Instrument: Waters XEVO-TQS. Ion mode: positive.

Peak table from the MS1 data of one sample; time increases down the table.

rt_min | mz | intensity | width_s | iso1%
9.06 | 788.729 | 3.3e7 | 10 | -
9.06 | 848.906 | 3.3e7 | 16 | -
9.09 | 655.058 | 8.3e7 | 94 | -
9.09 | 655.314 | 5.7e7 | 20 | -
9.09 | 543.469 | 5.1e7 | 100 | -
9.09 | 700.576 | 4.6e7 | 29 | -
9.09 | 820.610 | 4.4e7 | 22 | -
9.09 | 521.702 | 4.3e7 | 22 | -
9.09 | 551.344 | 4.3e7 | 22 | -
9.09 | 805.246 | 4.1e7 | 27 | -
9.09 | 805.118 | 4.1e7 | 27 | -
9.09 | 776.310 | 4.1e7 | 20 | -
9.09 | 499.294 | 4.1e7 | 20 | -
9.09 | 732.201 | 3.8e7 | 14 | -
9.09 | 717.220 | 3.8e7 | 16 | -
9.09 | 115.814 | 3.8e7 | 16 | -
9.09 | 805.502 | 3.8e7 | 20 | -
9.09 | 832.518 | 3.8e7 | 22 | -
9.09 | 732.393 | 3.8e7 | 10 | -
9.09 | 776.118 | 3.6e7 | 16 | -
9.09 | 657.747 | 3.6e7 | 16 | -
9.09 | 584.443 | 3.6e7 | 18 | -
9.09 | 612.164 | 3.5e7 | 16 | -
9.09 | 252.340 | 3.5e7 | 24 | -
9.09 | 551.728 | 3.4e7 | 18 | -
9.09 | 717.413 | 3.2e7 | 10 | -
9.13 | 657.234 | 6.8e7 | 100 | -
9.13 | 657.362 | 5.4e7 | 22 | -
9.13 | 100.188 | 5.2e7 | 29 | -
9.13 | 820.546 | 5.1e7 | 22 | -
9.13 | 99.932 | 4.6e7 | 29 | -
9.13 | 671.959 | 4.4e7 | 20 | -
9.13 | 805.182 | 4.4e7 | 27 | -
9.13 | 543.277 | 4.4e7 | 27 | -
9.13 | 744.364 | 4.3e7 | 29 | -
9.13 | 820.162 | 4.3e7 | 22 | -
9.13 | 820.674 | 4.3e7 | 18 | -
9.13 | 744.236 | 4.0e7 | 27 | -
9.13 | 573.752 | 3.8e7 | 22 | -
9.13 | 832.262 | 3.8e7 | 24 | -
9.13 | 849.546 | 3.7e7 | 22 | -
9.13 | 584.315 | 3.6e7 | 18 | -
9.13 | 657.682 | 3.6e7 | 14 | -
9.13 | 849.674 | 3.5e7 | 22 | -
9.13 | 543.981 | 3.4e7 | 14 | -
9.13 | 469.523 | 3.4e7 | 16 | -
9.13 | 848.970 | 3.4e7 | 18 | -
9.13 | 521.958 | 3.3e7 | 14 | -
9.16 | 68.487 | 9.5e7 | 55 | -
9.16 | 69.384 | 6.7e7 | 43 | -
9.16 | 700.255 | 5.7e7 | 29 | -
9.16 | 521.445 | 5.6e7 | 88 | -
9.16 | 521.318 | 5.1e7 | 90 | -
9.16 | 573.367 | 4.9e7 | 27 | -
9.16 | 759.985 | 4.7e7 | 27 | -
9.16 | 848.010 | 4.4e7 | 22 | -
9.16 | 848.778 | 4.2e7 | 24 | -
9.16 | 805.310 | 4.2e7 | 27 | -
9.16 | 551.472 | 4.1e7 | 20 | -
9.16 | 520.997 | 4.1e7 | 22 | -
9.16 | 849.162 | 4.1e7 | 24 | -
9.16 | 573.303 | 4.1e7 | 22 | -
9.16 | 804.862 | 4.0e7 | 18 | -
9.16 | 521.766 | 4.0e7 | 22 | -
9.16 | 521.061 | 4.0e7 | 22 | -
9.16 | 551.600 | 3.9e7 | 20 | -
9.16 | 849.290 | 3.8e7 | 24 | -
9.16 | 543.213 | 3.8e7 | 24 | -
9.16 | 760.945 | 3.7e7 | 12 | -
9.16 | 543.917 | 3.6e7 | 22 | -
9.16 | 573.111 | 3.6e7 | 14 | -
9.16 | 587.580 | 3.2e7 | 12 | -
9.19 | 521.574 | 5.9e7 | 31 | -
9.19 | 543.597 | 5.0e7 | 27 | -
9.19 | 700.191 | 4.9e7 | 31 | -
9.19 | 521.253 | 4.9e7 | 86 | -
9.19 | 521.125 | 4.6e7 | 22 | -
9.19 | 805.374 | 4.5e7 | 24 | -
9.19 | 543.725 | 4.1e7 | 22 | -
9.19 | 805.566 | 4.0e7 | 18 | -
9.19 | 832.454 | 3.9e7 | 27 | -
9.19 | 521.830 | 3.6e7 | 12 | -
9.19 | 612.100 | 3.1e7 | 8 | -
9.23 | 146.297 | 8.8e7 | 14 | -
9.23 | 148.026 | 7.5e7 | 14 | -
9.23 | 147.898 | 7.3e7 | 14 | -
9.23 | 147.706 | 7.2e7 | 14 | -
9.23 | 147.962 | 6.9e7 | 14 | -
9.23 | 147.834 | 6.9e7 | 14 | -
9.23 | 147.642 | 6.9e7 | 14 | -
9.23 | 148.090 | 6.7e7 | 14 | -
9.23 | 147.578 | 6.6e7 | 14 | -
9.23 | 147.770 | 6.3e7 | 14 | -
9.23 | 326.936 | 3.7e7 | 8 | -
9.26 | 172.296 | 9.7e7 | 8 | -
9.26 | 171.464 | 8.8e7 | 8 | -
9.26 | 173.769 | 7.6e7 | 8 | -
9.26 | 173.897 | 7.3e7 | 8 | -
9.26 | 173.961 | 7.1e7 | 8 | -
9.26 | 173.705 | 7.1e7 | 8 | -
